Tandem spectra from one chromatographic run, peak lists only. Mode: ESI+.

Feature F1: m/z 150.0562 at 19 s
61.0099 57; 81.0078 99; 87.0258 41; 95.0571 67; 104.0495 84; 106.0635 54; 107.0702 194; 109.0493 43; 110.0321 1000; 120.0781 94; 122.0589 58; 133.0307 58; 135.0271 53; 136.0118 812

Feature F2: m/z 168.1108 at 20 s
83.0578 58; 95.0582 1000; 96.0603 66; 107.0694 79; 112.0846 116; 120.0790 54; 122.0575 88; 123.0652 49; 124.0481 162; 149.0434 263; 150.0489 36; 151.0597 259; 166.0803 161; 166.1226 31

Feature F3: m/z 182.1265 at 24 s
83.0585 75; 95.0582 1000; 112.0489 56; 112.0849 81; 123.0889 94; 126.0279 108; 136.0738 111; 137.0459 52; 138.1011 116; 152.1285 51; 155.0541 121; 165.0390 88; 167.0416 366; 180.0994 91

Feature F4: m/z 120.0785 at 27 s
77.0371 483; 80.0469 36; 81.0335 40; 91.0519 407; 92.0555 47; 95.0466 49; 102.0450 93; 103.0523 1000; 104.0544 100; 105.0429 210; 117.0555 42; 118.0635 111; 120.0789 194

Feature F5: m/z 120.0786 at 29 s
65.0377 43; 66.0416 24; 77.0371 344; 78.0393 34; 91.0519 341; 92.0522 39; 95.0464 105; 102.0442 89; 103.0521 1000; 104.0557 85; 105.0423 85; 117.0567 40; 118.0633 127; 120.0790 164

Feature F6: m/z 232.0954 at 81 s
95.0477 138; 115.0525 58; 138.0513 69; 144.0763 64; 151.0595 166; 158.0941 59; 162.0898 51; 185.1099 62; 186.0903 88; 188.0666 264; 203.0980 70; 216.0648 111; 230.0856 52; 232.0942 1000

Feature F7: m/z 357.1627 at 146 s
112.0860 40; 120.0773 40; 136.1107 66; 164.1048 45; 180.0645 44; 181.0809 39; 202.0921 41; 229.0471 52; 255.0641 50; 299.0540 1000; 300.0559 102; 303.1311 64; 304.1343 45; 355.1336 40

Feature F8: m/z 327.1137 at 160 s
117.0549 70; 120.0820 72; 133.0733 93; 146.0838 154; 148.1087 80; 173.0675 70; 176.1051 75; 267.1095 109; 268.0904 84; 268.1205 198; 279.1104 171; 281.1210 75; 310.1418 71; 325.1175 1000

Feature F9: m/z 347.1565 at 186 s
108.0784 36; 120.0786 34; 148.0719 144; 177.0545 34; 204.0611 1000; 205.0647 100; 207.0472 87; 220.0261 61; 238.0367 62; 257.1340 36; 327.1320 37; 345.1399 278; 345.1809 46; 347.1566 945

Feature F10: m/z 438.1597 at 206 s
134.0428 129; 157.0993 55; 159.1144 57; 180.1006 73; 239.1779 469; 240.1794 54; 257.1879 88; 342.1703 1000; 343.1709 324; 358.1606 68; 359.1735 66; 435.1974 59; 436.1394 55; 438.1569 161

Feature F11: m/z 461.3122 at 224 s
157.0573 74; 168.0996 222; 180.1003 1000; 181.1030 112; 303.1663 80; 331.1389 46; 336.2255 170; 363.1302 181; 367.1650 67; 383.1615 249; 384.1675 573; 385.1711 127; 416.1594 73; 461.3109 399

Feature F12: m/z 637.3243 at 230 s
166.0852 34; 180.0996 75; 343.1641 352; 344.1725 1000; 345.1752 262; 346.1758 32; 469.2551 177; 470.2594 56; 510.2232 59; 512.2410 129; 513.2419 46; 634.3410 44; 635.3021 38; 637.3230 354

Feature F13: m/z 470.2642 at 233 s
83.0837 39; 110.0693 48; 126.0894 60; 152.0680 31; 156.0742 70; 166.0841 206; 178.0849 41; 180.0997 113; 285.1588 88; 343.1620 34; 344.1716 132; 345.1794 1000; 346.1830 241; 470.2635 438

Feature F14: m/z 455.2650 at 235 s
163.0847 58; 165.1002 94; 178.0853 64; 271.1425 206; 288.1694 250; 289.1710 66; 315.1475 64; 330.1799 1000; 331.1829 237; 347.1368 146; 360.1263 378; 367.1662 675; 368.1718 346; 455.2641 113

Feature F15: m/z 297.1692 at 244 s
83.0837 167; 110.0583 193; 124.0735 245; 126.0889 278; 136.0740 254; 164.0687 320; 211.1213 398; 212.1270 264; 225.1366 231; 270.1346 168; 271.1422 206; 283.1433 175; 285.1582 1000; 286.1611 181

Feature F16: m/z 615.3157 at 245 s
190.0821 78; 202.0819 261; 313.1518 132; 315.1669 96; 325.1515 185; 344.1732 96; 365.1465 322; 366.1534 306; 367.1606 139; 490.2313 427; 491.2369 382; 492.2450 300; 613.2997 144; 615.3151 1000

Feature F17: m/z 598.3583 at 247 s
126.0893 40; 166.0844 74; 180.1000 36; 303.1692 27; 344.1721 28; 345.1802 681; 346.1833 210; 347.1860 27; 470.2652 1000; 471.2682 517; 472.2709 82; 595.3500 652; 596.3526 465

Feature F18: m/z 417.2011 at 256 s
126.0894 99; 166.0860 50; 176.1048 53; 180.0990 91; 204.1003 77; 218.0805 78; 220.0943 60; 232.0950 421; 233.0974 92; 264.1202 53; 274.1058 91; 292.1165 1000; 293.1200 215; 417.2030 64

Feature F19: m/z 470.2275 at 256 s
126.0892 58; 166.0837 49; 168.1011 72; 180.1007 151; 205.1076 56; 218.1178 87; 238.0842 82; 342.1334 275; 343.1415 76; 345.1431 1000; 346.1457 268; 427.1331 168; 428.1381 47; 467.2966 53

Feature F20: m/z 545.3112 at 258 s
180.1002 150; 271.1440 221; 272.1489 125; 297.1596 487; 298.1675 337; 353.2439 124; 406.2110 188; 419.2179 395; 420.2249 316; 421.2338 1000; 422.2377 431; 428.2786 266; 543.3009 122; 545.3116 306

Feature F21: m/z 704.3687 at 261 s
180.1007 674; 277.1183 186; 301.1513 147; 303.1696 284; 343.1637 154; 344.1766 114; 454.2035 162; 455.2045 174; 507.2576 458; 580.2950 399; 581.2982 262; 593.3327 167; 702.3527 117; 704.3651 1000

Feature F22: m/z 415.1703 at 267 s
126.0897 146; 166.0835 240; 168.0993 221; 180.0988 175; 294.1345 95; 315.1474 123; 347.1381 260; 360.1270 936; 361.1281 281; 362.1241 104; 367.1659 1000; 368.1719 569; 369.1733 117; 415.1693 800

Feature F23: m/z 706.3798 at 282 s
289.1166 337; 343.1639 697; 344.1721 639; 345.1746 179; 458.2059 231; 459.2116 96; 468.2498 269; 469.2553 220; 470.2591 90; 591.3179 416; 592.3207 186; 593.3336 1000; 594.3356 465; 595.3405 109

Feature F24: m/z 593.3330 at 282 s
180.1005 164; 303.1696 112; 343.1634 971; 344.1703 1000; 345.1778 608; 346.1844 134; 466.2325 165; 467.2389 72; 468.2476 222; 469.2549 177; 470.2645 797; 471.2682 180; 591.3159 166; 593.3336 507

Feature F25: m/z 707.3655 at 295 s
290.1024 168; 292.1166 226; 345.1819 135; 417.2010 170; 455.1809 268; 456.1858 216; 470.2643 569; 580.2667 665; 581.2687 257; 593.3325 128; 595.3491 1000; 596.3523 360; 705.3498 355; 707.3654 310

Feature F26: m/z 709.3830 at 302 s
292.1169 1000; 293.1201 162; 343.1648 116; 344.1713 238; 345.1771 74; 417.2000 171; 468.2471 64; 469.2529 63; 470.2656 184; 471.2679 82; 593.3338 312; 594.3364 119; 595.3485 351; 596.3506 137

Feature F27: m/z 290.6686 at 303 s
91.0527 141; 107.0845 54; 108.0778 50; 117.0658 154; 120.0789 152; 129.0653 85; 140.0508 1000; 141.0524 51; 142.0460 78; 155.0864 54; 168.1002 110; 197.0743 107; 250.1572 463; 251.1615 132

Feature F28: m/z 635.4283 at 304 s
228.1218 153; 246.1310 112; 345.1414 89; 372.2884 251; 390.2998 1000; 391.3027 304; 486.3215 93; 492.3354 97; 504.3328 83; 527.3788 101; 545.3943 750; 546.3975 233; 617.4148 113; 635.4279 748

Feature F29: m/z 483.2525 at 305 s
85.0232 21; 103.0379 35; 147.1179 33; 162.1105 1000; 163.1138 103; 322.1448 56; 424.1797 120; 425.1841 32

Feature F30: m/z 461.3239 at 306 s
103.0385 72; 147.1141 32; 159.1142 42; 162.1101 1000; 163.1127 98; 171.1133 49; 180.1005 43; 253.1939 53; 256.1400 32; 298.1448 70; 316.1547 37; 400.1777 94; 401.1779 36; 461.3226 995

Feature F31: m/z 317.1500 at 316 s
80.0448 41; 120.0790 77; 124.0738 53; 138.0897 98; 145.0984 40; 180.1002 1000; 181.1027 97; 192.0310 57; 204.0324 303; 206.0465 323; 222.0411 193; 224.0577 268; 240.0511 87; 242.0709 45

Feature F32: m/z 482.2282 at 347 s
299.1365 415; 300.1440 71; 301.1516 116; 343.1271 282; 394.1776 87; 408.1902 383; 409.1923 137; 422.2089 120; 423.2105 83; 452.1832 83; 467.2055 1000; 468.2083 298; 469.2080 82; 482.2275 988

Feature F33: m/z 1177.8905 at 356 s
339.2671 79; 340.2702 20; 357.2779 1000; 358.2810 325; 359.2841 40; 375.2880 219; 376.2917 58; 393.2984 24; 767.5828 33; 785.5931 165; 786.5969 86; 787.5995 22

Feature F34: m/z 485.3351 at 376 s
107.0826 22; 137.0679 17; 138.0763 23; 151.0873 20; 316.1877 17; 407.3077 21; 425.3151 191; 426.3203 69; 449.3176 90; 450.3202 19; 467.3266 576; 468.3283 206; 469.3301 36; 485.3370 1000

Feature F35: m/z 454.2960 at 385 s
128.0310 264; 313.2715 76; 314.2826 46; 341.2099 43; 348.2501 86; 366.2610 1000; 367.2619 206; 368.2645 50; 391.2936 48; 435.2816 486; 436.2803 93; 437.2783 44; 454.2955 743

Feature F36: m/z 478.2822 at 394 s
89.0580 26; 121.0626 55; 133.0837 26; 147.0789 16; 165.0897 39; 177.1106 18; 233.1887 34; 331.1696 17; 407.2045 24; 451.2310 24; 475.2730 65; 475.7750 47; 476.2760 15; 478.2810 1000

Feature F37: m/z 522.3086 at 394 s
89.0576 27; 121.0625 24; 133.0834 36; 144.0742 15; 184.0719 416; 185.0764 32; 233.1838 20; 277.2149 16; 407.2014 20; 451.2330 40; 519.3093 32; 519.8025 37; 520.3054 21; 522.3082 1000

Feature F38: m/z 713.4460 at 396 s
713.4460 1000

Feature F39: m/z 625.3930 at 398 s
393.9694 36; 455.9861 24; 475.9938 33; 477.9887 53; 540.0051 106; 541.0082 22; 558.0181 40; 622.0286 1000; 623.0318 263; 625.3931 967

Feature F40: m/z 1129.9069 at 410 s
149.1307 27; 163.1465 25; 169.1206 25; 195.1364 29; 209.1523 25; 223.1675 24; 249.1837 26; 263.1995 27; 323.2725 46; 341.2832 137; 342.2864 34; 359.2937 1000; 360.2971 261; 361.3000 33

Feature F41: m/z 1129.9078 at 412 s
109.0975 31; 149.1290 30; 163.1479 32; 181.1220 31; 195.1357 44; 205.1914 30; 217.1942 37; 223.1691 32; 277.2136 35; 323.2730 46; 341.2841 127; 359.2928 1000; 360.2978 266; 361.3002 63

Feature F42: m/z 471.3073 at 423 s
321.2061 39; 345.2404 22; 357.2239 23; 357.2801 26; 397.2710 1000; 398.2735 260; 399.2734 55; 471.3054 945

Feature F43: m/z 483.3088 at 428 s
395.1770 24; 395.2551 1000; 396.2572 262; 397.2619 37; 481.3591 22; 483.3077 598

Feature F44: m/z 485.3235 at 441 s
397.2710 921; 398.2752 301; 399.2769 28; 413.2381 26; 485.3237 1000

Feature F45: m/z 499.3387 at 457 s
397.2704 795; 398.2739 414; 399.2792 55; 497.2836 44; 499.3407 1000

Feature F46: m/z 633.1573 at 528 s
223.0611 46; 224.0622 19; 225.0625 14; 266.9969 15; 285.0065 28; 287.0027 18; 301.0560 15; 341.0126 17; 355.0650 27; 356.0701 44; 357.0673 91; 358.0638 16; 361.0256 17; 633.1493 1000

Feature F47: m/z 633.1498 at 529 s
223.0618 29; 224.0625 23; 225.0591 16; 268.9930 24; 285.0112 20; 287.0067 20; 333.1158 48; 343.0212 16; 345.1162 26; 355.0692 40; 356.0742 20; 357.0677 89; 358.0695 27; 633.1499 1000

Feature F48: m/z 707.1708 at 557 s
184.0732 10; 268.9989 13; 281.0502 20; 299.0654 14; 343.0138 26; 344.0068 11; 355.0718 17; 356.0699 23; 357.0667 45; 358.0629 14; 360.0313 14; 361.0270 11; 431.0849 15; 707.1708 1000

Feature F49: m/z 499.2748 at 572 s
80.9456 50; 158.9630 55; 184.8888 126; 499.2744 1000

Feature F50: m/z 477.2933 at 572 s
80.9466 62; 147.1148 77; 184.8868 166; 242.8467 86; 253.0405 1000; 254.0451 150; 307.1054 71; 309.1038 512; 310.1119 89; 365.1684 291; 366.1733 54; 461.2606 73

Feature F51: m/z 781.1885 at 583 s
223.0628 13; 281.0517 24; 283.0480 15; 299.0622 16; 341.0182 13; 342.7740 15; 355.0711 61; 356.0731 35; 357.0669 41; 359.0236 14; 361.0226 14; 373.1005 15; 431.0897 14; 781.1888 1000

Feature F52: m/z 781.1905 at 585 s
223.0613 34; 266.9953 33; 284.8118 47; 285.0074 32; 355.0702 59; 356.0669 73; 431.0905 33; 781.1887 1000

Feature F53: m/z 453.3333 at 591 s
184.8839 153; 187.0350 1000; 188.0354 172; 453.3323 109

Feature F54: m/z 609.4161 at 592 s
176.0606 66; 609.4100 1000

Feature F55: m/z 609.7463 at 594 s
175.0324 43; 184.8868 80; 226.8733 45; 609.7454 1000

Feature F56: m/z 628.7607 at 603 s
80.9458 45; 216.9179 49; 625.3835 90; 626.3939 43; 628.7571 1000

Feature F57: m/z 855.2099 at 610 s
281.0499 40; 285.0077 41; 286.0099 39; 355.0672 135; 356.0713 81; 357.0677 88; 358.0658 53; 359.0298 37; 361.0284 47; 371.1003 40; 372.1009 44; 373.0981 49; 851.6765 58; 855.2115 1000

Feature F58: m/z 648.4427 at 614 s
80.9463 25; 184.8883 31; 216.9199 20; 226.9508 24; 380.2445 22; 648.4413 1000

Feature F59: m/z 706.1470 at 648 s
90.9760 48; 158.9621 45; 200.9562 31; 216.9216 67; 218.9167 37; 226.9515 98; 706.1506 1000

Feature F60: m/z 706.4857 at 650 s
80.9479 13; 132.9854 14; 200.9493 10; 215.1406 9; 216.9216 31; 226.9520 14; 409.2721 16; 703.4822 10; 706.4842 1000

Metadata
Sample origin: Homo sapiens
Mass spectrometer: maXis
Preparation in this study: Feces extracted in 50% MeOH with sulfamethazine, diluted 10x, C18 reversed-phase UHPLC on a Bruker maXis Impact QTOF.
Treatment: no buffer
Extract: 50% methanol
Method: C18 RP-UHPLC, Bruker maXis Impact
Material: feces
Clinical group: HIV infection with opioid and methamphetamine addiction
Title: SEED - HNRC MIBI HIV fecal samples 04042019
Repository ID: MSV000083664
